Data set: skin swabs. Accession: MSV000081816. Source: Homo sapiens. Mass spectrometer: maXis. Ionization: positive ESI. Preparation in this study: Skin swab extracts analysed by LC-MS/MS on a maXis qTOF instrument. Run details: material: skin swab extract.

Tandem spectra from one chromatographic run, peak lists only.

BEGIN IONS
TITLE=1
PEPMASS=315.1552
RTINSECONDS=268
95.090 8
148.120 11
149.056 8
152.058 9
157.073 11
159.081 12
159.117 10
171.083 12
184.121 7
187.076 73
187.114 7
188.079 13
190.098 8
209.135 14
211.125 9
211.147 7
213.089 19
221.138 9
225.124 7
234.199 12
242.198 10
251.171 8
253.197 9
268.158 7
269.153 34
278.970 7
299.204 15
315.159 100
END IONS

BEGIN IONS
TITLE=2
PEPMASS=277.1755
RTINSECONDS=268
99.985 31
111.986 35
121.095 7
158.105 35
204.093 30
205.156 25
207.135 20
215.191 25
231.171 100
232.174 18
233.134 19
241.181 17
243.193 24
END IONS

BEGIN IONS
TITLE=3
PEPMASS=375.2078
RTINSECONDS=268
103.076 13
147.103 23
153.089 13
157.190 16
159.084 11
159.120 24
161.117 20
201.161 14
226.223 14
249.181 19
269.193 13
285.181 11
289.341 8
290.128 5
311.137 20
315.158 14
317.207 14
329.153 25
350.247 13
351.093 15
355.199 12
356.202 25
358.203 12
360.274 13
373.197 100
END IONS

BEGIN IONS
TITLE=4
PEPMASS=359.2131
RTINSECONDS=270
147.104 15
176.011 25
193.119 20
211.152 16
212.035 13
214.076 21
226.216 36
233.021 16
237.066 14
240.232 100
241.237 21
249.121 10
254.206 21
255.214 32
287.194 13
293.241 23
299.169 21
315.200 10
322.269 19
323.197 18
323.232 17
339.221 23
341.180 22
341.212 77
354.664 25
357.162 10
357.205 87
359.212 56
END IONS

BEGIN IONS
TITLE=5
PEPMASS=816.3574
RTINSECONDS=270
213.099 14
227.151 17
235.118 13
238.082 15
241.194 13
287.288 16
298.169 19
309.250 17
336.200 13
385.089 91
386.056 12
386.094 21
386.129 21
396.229 18
427.173 15
429.104 17
447.280 19
467.145 12
473.145 14
475.724 15
549.028 13
561.172 14
601.295 14
706.865 14
813.289 13
813.524 100
813.967 35
814.524 58
END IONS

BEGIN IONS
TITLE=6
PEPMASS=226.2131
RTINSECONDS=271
113.963 86
163.965 56
193.154 94
203.930 88
207.076 100
END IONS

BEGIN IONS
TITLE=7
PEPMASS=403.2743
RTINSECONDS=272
226.216 100
227.220 11
270.247 12
271.245 6
END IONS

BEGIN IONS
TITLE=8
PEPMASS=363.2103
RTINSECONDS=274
95.086 33
146.097 44
151.100 36
169.125 39
179.147 38
188.123 36
195.112 10
204.147 100
205.068 18
207.081 32
215.136 39
233.197 15
241.126 27
262.270 9
275.241 31
278.185 44
280.972 29
298.062 5
327.251 27
331.134 31
349.197 17
361.173 39
361.212 28
END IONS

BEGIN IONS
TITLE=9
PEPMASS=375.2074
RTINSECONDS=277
89.057 5
135.115 3
158.088 5
167.105 3
177.081 4
201.162 4
212.098 6
244.114 5
255.212 3
283.126 3
284.125 3
286.904 2
287.068 2
287.114 3
287.828 1
303.153 4
315.195 4
317.145 3
323.112 4
326.251 4
327.075 5
335.187 5
340.091 6
356.182 5
357.190 4
373.169 3
373.196 17
375.213 100
END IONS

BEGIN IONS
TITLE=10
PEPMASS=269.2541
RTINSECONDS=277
97.130 35
109.105 74
145.101 61
163.075 100
174.955 39
184.949 41
240.225 42
250.992 18
251.736 38
252.196 90
END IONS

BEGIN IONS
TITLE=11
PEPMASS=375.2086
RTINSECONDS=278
146.076 7
155.070 7
162.121 14
188.980 9
190.944 5
209.118 13
215.172 11
217.866 8
221.102 8
241.197 5
245.046 5
261.218 8
279.169 8
288.256 8
292.240 7
297.139 19
323.657 5
324.354 4
333.199 10
336.228 7
373.203 91
375.214 100
END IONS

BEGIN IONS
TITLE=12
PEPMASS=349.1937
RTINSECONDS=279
95.087 5
145.110 7
157.102 6
159.115 10
169.096 6
173.132 26
179.109 5
185.105 5
189.164 14
190.007 5
201.124 5
203.149 5
223.143 6
233.158 5
241.195 11
243.206 5
257.181 7
259.210 22
259.255 6
280.173 5
287.202 11
297.183 5
303.189 6
305.210 19
315.198 9
331.200 13
333.208 100
347.292 5
END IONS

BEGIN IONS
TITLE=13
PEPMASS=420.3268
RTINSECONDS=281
140.071 8
147.118 7
153.130 5
211.956 3
228.084 4
229.077 5
233.192 5
245.105 7
247.165 4
252.128 7
269.229 6
270.243 56
270.790 3
271.239 3
288.907 7
305.836 4
317.256 5
319.199 6
338.087 3
381.208 3
401.238 4
403.206 7
417.209 3
418.264 7
418.300 5
420.331 100
END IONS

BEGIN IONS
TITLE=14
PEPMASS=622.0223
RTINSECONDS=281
89.061 7
133.083 8
140.064 7
150.034 6
153.163 9
227.984 9
237.074 6
274.277 15
281.116 9
287.949 8
290.928 8
321.114 8
325.125 7
345.203 7
351.952 8
364.214 7
369.152 9
393.975 14
405.754 7
436.187 6
481.283 7
498.142 7
540.031 13
575.305 7
584.360 6
586.392 6
619.385 6
622.026 100
END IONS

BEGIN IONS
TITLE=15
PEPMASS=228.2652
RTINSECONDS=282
200.972 100
END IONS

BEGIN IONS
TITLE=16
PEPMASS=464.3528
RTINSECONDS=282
117.052 5
125.128 4
129.054 7
132.086 5
161.133 4
190.102 4
208.135 3
237.158 6
239.203 5
243.252 4
247.077 5
250.168 24
269.183 5
270.239 5
275.162 6
299.096 4
337.152 4
352.349 5
353.220 5
359.193 4
369.239 4
374.333 6
376.187 4
380.764 4
425.439 7
448.325 7
448.790 6
464.358 100
END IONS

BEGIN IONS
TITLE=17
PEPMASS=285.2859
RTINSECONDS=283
99.045 17
131.081 29
137.095 16
180.978 25
226.219 34
240.197 17
240.234 100
241.209 15
241.246 15
245.076 10
267.194 31
270.078 4
END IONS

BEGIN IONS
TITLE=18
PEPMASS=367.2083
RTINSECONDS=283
101.060 21
149.095 23
167.105 100
168.117 23
193.118 22
201.126 16
206.140 31
210.157 30
211.107 24
223.130 24
225.157 19
243.206 19
255.181 20
257.179 28
260.178 21
287.202 20
288.209 23
303.237 29
305.168 34
307.123 31
321.203 43
322.263 19
327.192 26
333.203 44
349.208 47
351.218 17
352.218 24
367.210 37
END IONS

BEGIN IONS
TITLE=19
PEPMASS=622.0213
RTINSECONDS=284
82.942 68
90.080 60
102.065 90
133.085 77
148.110 44
155.100 56
166.115 57
219.161 56
229.926 53
245.144 90
291.153 68
297.148 51
311.940 100
332.197 49
337.008 46
413.981 70
426.201 55
455.141 48
481.237 54
494.323 49
560.270 48
568.992 48
575.210 59
601.348 58
618.337 68
619.432 84
620.409 51
620.432 60
END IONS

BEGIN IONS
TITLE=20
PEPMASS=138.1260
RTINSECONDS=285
93.070 17
109.095 9
110.098 11
121.102 4
138.128 100
END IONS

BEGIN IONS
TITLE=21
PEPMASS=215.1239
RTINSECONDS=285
105.034 16
105.057 100
146.084 17
182.046 15
195.076 13
195.094 15
END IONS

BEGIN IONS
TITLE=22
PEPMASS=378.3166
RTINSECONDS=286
98.988 81
113.061 55
124.119 100
143.083 77
149.058 46
160.060 88
160.078 99
191.062 63
206.137 62
210.127 61
242.246 56
246.241 56
263.184 59
271.205 69
286.271 91
287.204 59
287.287 97
295.201 61
298.271 75
307.124 69
314.246 62
319.237 70
330.293 86
334.228 87
339.103 69
363.199 87
376.161 53
376.335 95
END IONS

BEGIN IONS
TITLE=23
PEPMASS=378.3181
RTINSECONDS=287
88.075 24
130.087 33
158.042 27
165.032 26
208.106 21
212.238 26
215.182 31
230.056 17
242.248 100
243.249 76
247.130 22
255.257 25
281.238 36
285.143 18
291.232 16
295.166 36
300.289 29
313.211 31
315.240 19
318.231 21
330.304 21
344.191 19
352.957 17
357.185 22
359.190 20
376.211 19
376.242 24
376.300 47
END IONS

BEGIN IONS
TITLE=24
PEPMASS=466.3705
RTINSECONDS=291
89.057 3
101.059 5
132.101 3
133.084 6
177.107 6
217.152 4
220.154 4
226.222 5
243.265 4
254.214 4
271.197 4
286.272 10
306.168 4
338.258 3
340.234 4
361.286 3
375.326 5
405.298 4
419.347 3
427.109 3
429.280 4
432.192 3
443.134 5
455.265 4
463.810 6
464.374 4
464.413 4
466.372 100
END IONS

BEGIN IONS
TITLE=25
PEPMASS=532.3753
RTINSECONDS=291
117.098 6
133.087 11
155.065 5
177.056 7
198.114 5
199.092 7
228.124 13
231.123 4
243.118 34
244.094 5
276.141 5
277.179 4
288.144 6
291.195 6
347.221 4
356.273 12
359.210 4
363.186 12
364.193 85
365.195 13
366.197 6
398.286 6
400.303 13
444.330 25
446.340 5
492.102 4
507.291 6
532.382 100
END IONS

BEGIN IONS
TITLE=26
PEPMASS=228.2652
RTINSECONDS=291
83.081 1
152.081 1
171.077 1
211.122 2
226.231 1
228.268 100
END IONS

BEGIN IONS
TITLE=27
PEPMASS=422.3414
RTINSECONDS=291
89.061 35
136.922 42
147.101 40
210.216 51
239.092 59
242.244 100
254.168 61
260.705 69
267.157 35
271.203 92
277.156 53
300.293 42
314.213 60
331.200 38
332.220 53
333.199 37
338.070 67
358.216 47
360.268 44
363.181 70
377.310 44
383.210 37
386.181 89
389.211 73
403.169 37
419.779 59
420.334 35
420.368 53
END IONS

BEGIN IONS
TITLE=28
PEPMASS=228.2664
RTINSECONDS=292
102.961 2
113.136 5
149.127 1
153.102 3
153.124 2
163.147 2
190.958 3
228.270 100
END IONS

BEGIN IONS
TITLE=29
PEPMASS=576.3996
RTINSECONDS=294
121.100 29
133.086 55
150.026 27
193.055 42
237.072 41
244.118 26
296.127 32
313.241 25
316.177 25
331.173 49
332.178 35
345.197 25
356.292 32
359.217 26
385.128 27
390.223 27
400.296 100
401.192 39
401.315 36
408.223 83
409.227 34
447.162 27
471.330 24
504.320 24
531.362 34
532.417 26
557.822 37
559.363 27
END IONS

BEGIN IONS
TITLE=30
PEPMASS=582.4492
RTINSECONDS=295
89.062 3
103.076 4
127.042 3
133.082 6
133.118 3
206.059 3
212.230 5
234.149 3
285.187 3
354.183 3
357.210 3
361.190 3
375.220 8
376.221 5
377.991 3
379.216 3
388.348 12
389.360 5
390.363 3
394.218 3
432.372 12
432.481 3
433.394 3
547.204 3
579.364 3
580.421 3
580.449 3
582.457 100
END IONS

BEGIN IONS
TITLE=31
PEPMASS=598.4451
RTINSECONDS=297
80.950 5
91.075 5
124.081 7
155.109 6
177.108 4
178.104 6
217.114 4
221.080 5
228.111 5
264.182 5
301.212 5
309.201 4
332.160 5
339.143 6
354.237 4
355.744 5
374.326 8
375.330 7
418.351 8
468.295 5
469.324 9
476.972 7
551.379 8
553.395 4
595.344 4
595.643 5
595.914 4
598.454 100
END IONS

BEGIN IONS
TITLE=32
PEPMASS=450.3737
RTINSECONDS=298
135.141 1
212.236 30
213.239 5
233.200 1
256.258 3
257.225 1
407.152 1
413.186 1
450.377 100
END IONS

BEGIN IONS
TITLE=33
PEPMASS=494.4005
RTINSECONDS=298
80.949 1
150.132 2
183.115 1
212.238 30
213.110 1
213.239 3
213.264 1
228.119 1
298.264 1
300.231 2
307.211 1
358.190 2
436.746 1
437.202 2
494.405 100
END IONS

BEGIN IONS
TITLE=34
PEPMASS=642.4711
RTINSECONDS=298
89.061 47
117.094 54
133.084 89
155.096 56
177.118 56
181.083 53
184.047 100
189.119 58
206.053 47
221.135 53
226.245 47
234.857 83
248.091 63
277.174 51
328.060 53
347.152 58
373.324 77
374.211 51
375.320 51
397.889 67
409.329 56
418.351 90
462.378 51
463.387 88
609.264 51
623.231 69
640.370 56
640.504 70
END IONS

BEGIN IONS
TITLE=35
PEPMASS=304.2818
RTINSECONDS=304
118.086 7
121.100 4
151.078 6
157.101 3
169.091 5
197.131 4
199.150 6
201.155 4
203.144 3
233.143 5
233.174 3
241.164 5
241.188 5
242.212 6
251.196 5
256.221 3
256.260 24
257.230 9
257.262 11
259.205 6
259.230 6
267.183 5
287.198 8
289.105 3
302.219 8
302.288 4
304.286 100
END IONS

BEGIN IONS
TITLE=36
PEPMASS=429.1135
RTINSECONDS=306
127.081 8
133.064 9
193.061 11
194.050 10
197.119 10
226.106 8
247.158 7
269.050 8
282.121 8
296.245 7
305.172 8
311.225 8
317.168 9
338.221 7
341.063 10
343.193 8
360.082 8
371.189 9
385.088 30
385.224 7
386.089 18
389.193 9
394.774 9
409.147 8
413.293 7
426.313 8
427.215 7
429.117 100
END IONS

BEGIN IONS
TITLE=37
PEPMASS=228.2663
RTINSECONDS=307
109.105 3
175.141 6
187.145 5
190.962 6
212.243 6
223.953 4
228.269 100
END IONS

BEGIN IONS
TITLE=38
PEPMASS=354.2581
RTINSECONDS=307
138.126 17
153.055 14
161.129 16
164.145 13
186.139 28
187.038 13
188.088 20
201.171 12
215.144 15
217.117 18
221.154 19
232.144 14
243.214 12
246.229 17
252.182 17
255.209 33
273.225 100
274.218 14
287.135 13
289.213 21
291.232 49
301.210 36
307.212 26
319.222 21
333.743 12
335.159 12
337.236 85
338.242 16
END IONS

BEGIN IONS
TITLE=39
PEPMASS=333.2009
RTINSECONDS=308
149.058 17
173.135 16
175.146 24
179.079 16
205.120 23
212.164 14
219.138 21
225.147 17
229.157 42
233.121 18
242.131 16
245.159 32
253.145 23
257.222 17
267.169 16
271.206 21
272.870 16
275.160 18
286.172 18
287.202 100
289.219 37
297.178 25
299.218 15
300.207 13
315.204 38
316.193 29
317.214 39
333.199 81
END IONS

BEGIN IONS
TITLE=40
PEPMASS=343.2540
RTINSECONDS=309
95.086 12
97.987 9
125.063 9
128.070 30
143.080 6
145.111 10
147.081 9
181.095 8
211.095 4
226.217 42
227.206 6
228.223 6
251.249 8
269.214 9
269.255 9
277.148 9
283.133 6
283.266 7
297.282 11
323.176 5
323.222 7
325.040 8
325.249 100
325.296 10
326.196 9
326.253 20
327.257 11
343.254 28
END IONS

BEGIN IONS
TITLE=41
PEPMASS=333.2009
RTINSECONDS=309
109.101 21
121.100 18
173.130 30
179.101 30
203.056 32
211.146 35
215.139 27
229.176 21
231.134 21
238.129 32
247.207 28
253.123 25
253.194 39
259.160 27
267.176 22
269.187 22
270.193 22
271.206 100
273.228 24
287.198 70
288.200 42
288.227 37
289.217 64
291.228 20
297.184 34
315.269 25
316.200 23
331.225 22
END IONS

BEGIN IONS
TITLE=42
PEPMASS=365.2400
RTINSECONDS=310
189.159 63
216.025 100
305.163 63
318.162 58
325.174 82
329.230 51
331.184 31
333.735 12
343.133 19
345.131 44
345.202 50
347.175 33
END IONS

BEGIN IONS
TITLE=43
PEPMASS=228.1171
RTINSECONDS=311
137.000 24
149.056 97
157.124 91
174.136 78
196.079 100
211.166 99
END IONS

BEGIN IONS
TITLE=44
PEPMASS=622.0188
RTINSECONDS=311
87.044 58
117.055 54
177.116 47
221.137 100
225.117 32
227.160 50
228.123 53
253.179 43
261.101 31
270.191 46
277.094 35
286.280 37
299.183 36
303.209 31
311.946 40
325.181 34
357.152 39
365.187 36
393.962 46
404.015 40
416.249 44
440.176 37
475.990 63
489.192 40
491.269 38
561.023 52
581.280 36
619.402 45
END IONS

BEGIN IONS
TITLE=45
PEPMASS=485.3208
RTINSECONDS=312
89.057 6
103.075 5
117.091 5
129.091 5
148.129 6
177.093 5
177.111 6
228.125 12
229.123 5
243.204 5
251.201 5
274.017 5
276.173 7
286.086 6
295.207 5
329.109 7
357.208 10
371.038 5
373.245 4
375.208 5
401.256 4
437.312 4
439.330 8
463.122 5
465.301 5
482.273 6
483.289 8
485.324 100
END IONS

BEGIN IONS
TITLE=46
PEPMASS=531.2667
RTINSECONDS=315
89.064 45
95.084 26
118.085 100
119.084 82
175.149 29
183.172 25
199.096 31
201.162 25
209.137 27
217.125 23
228.114 64
324.182 20
335.209 19
373.055 18
378.294 36
395.982 31
396.277 23
415.203 21
426.364 23
437.227 21
483.287 30
486.162 26
489.126 23
495.193 21
528.349 37
528.402 39
529.319 19
529.355 19
END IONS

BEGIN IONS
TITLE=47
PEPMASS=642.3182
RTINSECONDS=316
89.058 5
325.174 6
418.348 5
437.191 100
438.193 18
640.460 18
END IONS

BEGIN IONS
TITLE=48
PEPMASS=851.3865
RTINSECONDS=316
89.057 24
281.132 18
281.967 18
286.036 19
315.137 16
319.928 18
359.223 40
374.194 15
375.247 17
434.937 16
437.151 27
437.192 100
438.201 53
439.199 29
442.163 16
511.345 18
530.360 15
547.336 16
645.120 16
647.298 16
665.190 23
675.976 19
807.990 25
808.022 34
809.018 25
831.399 17
849.111 24
849.562 16
END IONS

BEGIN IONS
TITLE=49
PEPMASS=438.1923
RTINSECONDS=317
89.060 100
103.073 62
122.097 69
131.108 87
147.101 41
203.151 67
219.178 50
235.125 78
251.116 77
269.264 40
279.197 51
279.819 31
302.036 35
304.283 47
341.206 53
345.146 35
353.191 48
357.108 27
393.280 52
400.256 55
401.327 49
418.287 37
419.232 38
436.287 59
END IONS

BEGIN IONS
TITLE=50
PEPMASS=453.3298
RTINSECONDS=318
111.086 40
115.118 50
140.069 40
173.095 37
185.153 57
187.152 62
203.143 39
206.165 33
213.162 79
219.173 96
235.166 61
240.191 42
241.206 38
247.170 100
251.107 50
280.268 51
289.222 36
309.260 33
313.016 36
350.292 38
407.338 61
408.332 57
411.084 38
419.173 39
429.183 39
435.323 34
437.341 36
451.277 36
END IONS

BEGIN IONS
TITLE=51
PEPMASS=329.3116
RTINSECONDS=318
268.263 93
269.266 19
329.316 100
END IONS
